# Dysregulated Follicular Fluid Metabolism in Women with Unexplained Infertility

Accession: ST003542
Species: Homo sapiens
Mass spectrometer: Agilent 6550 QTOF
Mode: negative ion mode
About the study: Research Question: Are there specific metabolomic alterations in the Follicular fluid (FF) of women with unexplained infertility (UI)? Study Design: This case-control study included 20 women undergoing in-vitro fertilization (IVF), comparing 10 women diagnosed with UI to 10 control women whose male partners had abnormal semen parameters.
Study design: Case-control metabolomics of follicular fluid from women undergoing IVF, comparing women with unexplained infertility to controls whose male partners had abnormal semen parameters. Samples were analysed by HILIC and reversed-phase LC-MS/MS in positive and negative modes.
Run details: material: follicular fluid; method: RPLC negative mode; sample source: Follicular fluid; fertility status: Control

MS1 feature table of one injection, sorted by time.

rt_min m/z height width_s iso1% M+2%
18.84 223.8369 1.0e3 50 - -
18.84 256.7599 6.9e2 13 - -
18.84 126.9017 3.7e2 17 - -
18.86 170.9432 7.0e2 42 - -
18.86 258.8191 3.5e2 17 - -
18.88 132.8802 1.8e3 30 - -
18.88 170.8375 5.7e2 8 - -
18.88 154.9515 5.4e2 11 - -
18.88 220.8419 5.2e2 19 - -
18.88 136.8615 4.5e2 20 - -
18.89 272.9022 7.5e2 23 - -
18.89 202.8014 4.7e2 4 - -
18.89 204.8226 4.1e2 15 - -
18.91 254.7673 4.8e2 50 - -
18.91 266.7914 4.7e2 20 - -
18.93 256.7638 7.2e2 55 - -
18.93 168.8334 5.4e2 14 - -
18.93 256.8178 5.1e2 32 - -
18.94 158.9161 6.5e2 7 - -
18.94 185.8740 3.7e2 17 - -
18.98 242.9824 3.9e2 15 - -
18.98 122.8919 3.9e2 12 - -
19.00 194.9216 8.8e2 10 - -
19.00 220.9247 8.1e2 22 - -
19.00 180.9871 4.5e2 13 - -
19.01 218.9279 6.4e2 45 - -
19.01 272.8988 6.0e2 15 - -
19.01 262.7770 4.9e2 18 - -
19.03 232.9171 6.1e2 10 - -
19.03 205.8318 5.4e2 16 - -
19.03 310.8797 5.1e2 42 - -
19.05 168.8477 4.7e2 24 - -
19.05 135.8932 3.5e2 14 - -
19.06 217.8462 4.9e2 19 - -
19.10 158.9482 8.3e2 42 - -
19.10 232.9224 6.5e2 23 - -
19.10 252.9372 5.5e2 18 - -
19.11 170.8318 7.4e2 15 - -
19.11 202.7996 4.5e2 42 - -
19.11 116.9487 4.2e2 14 - -
19.11 230.8573 3.5e2 8 - -
19.13 312.8781 1.0e3 110 - -
19.13 208.9001 8.3e2 22 - -
19.13 168.8330 5.2e2 6 - -
19.13 222.8400 4.3e2 14 - -
19.16 168.9470 4.8e2 16 - -
19.16 155.9070 3.4e2 12 - -
19.18 158.9185 9.6e2 14 - -
19.20 172.9563 5.3e2 13 - -
19.20 212.8909 4.8e2 26 - -
19.20 202.9577 4.2e2 25 - -
19.20 122.8902 3.1e2 9 - -
19.21 220.9224 8.5e2 13 - -
19.21 160.9125 7.3e2 32 - -
19.21 192.8829 6.6e2 42 - -
19.21 116.9932 6.2e2 53 - -
19.21 200.9194 5.1e2 14 - -
19.21 260.7790 4.7e2 24 - -
19.25 220.8422 5.1e2 30 - -
19.25 162.9989 4.7e2 42 - -
19.25 228.8594 4.3e2 13 - -
19.25 266.7989 3.2e2 4 - -
19.26 270.9044 1.3e3 41 - -
19.26 131.8874 6.4e2 44 - -
19.28 163.8371 1.4e3 147 - -
19.28 158.8903 9.4e2 125 - -
19.30 192.9881 5.4e2 17 - -
19.31 177.8387 4.7e2 35 - -
19.31 242.9802 3.1e2 12 - -
19.35 208.8981 7.1e2 12 - -
19.35 180.9861 5.4e2 25 - -
19.35 131.8848 3.8e2 7 - -
19.35 280.9798 3.1e2 11 - -
19.37 176.9165 7.5e2 12 - -
19.37 216.9188 5.0e2 37 - -
19.37 179.8404 4.4e2 11 - -
19.38 346.8860 8.9e2 79 - -
19.38 256.8185 4.6e2 20 - -
19.38 202.8257 3.8e2 21 - -
19.38 130.9899 2.7e2 6 - -
19.40 132.8671 1.5e3 11 - -
19.40 170.9416 6.0e2 48 - -
19.40 194.8810 2.8e2 9 - -
19.42 134.9150 1.1e3 96 - -
19.43 170.8376 5.3e2 12 - -
19.43 264.9870 3.2e2 8 - -
19.45 168.9455 5.0e2 11 - -
19.45 268.9103 4.3e2 21 - -
19.47 140.9156 6.7e2 203 - -
19.47 122.8923 3.6e2 12 - -
19.47 214.9216 2.7e2 13 - -
19.48 136.8866 7.9e2 12 - -
19.48 232.9244 6.6e2 33 - -
19.48 204.8213 5.1e2 6 - -
19.48 222.8402 4.3e2 29 - -
19.48 118.0257 3.8e2 7 - -
19.48 270.8571 3.8e2 10 - -
19.50 168.8321 6.1e2 32 - -
19.54 172.9552 4.7e2 10 - -
19.54 162.0162 4.4e2 37 - -
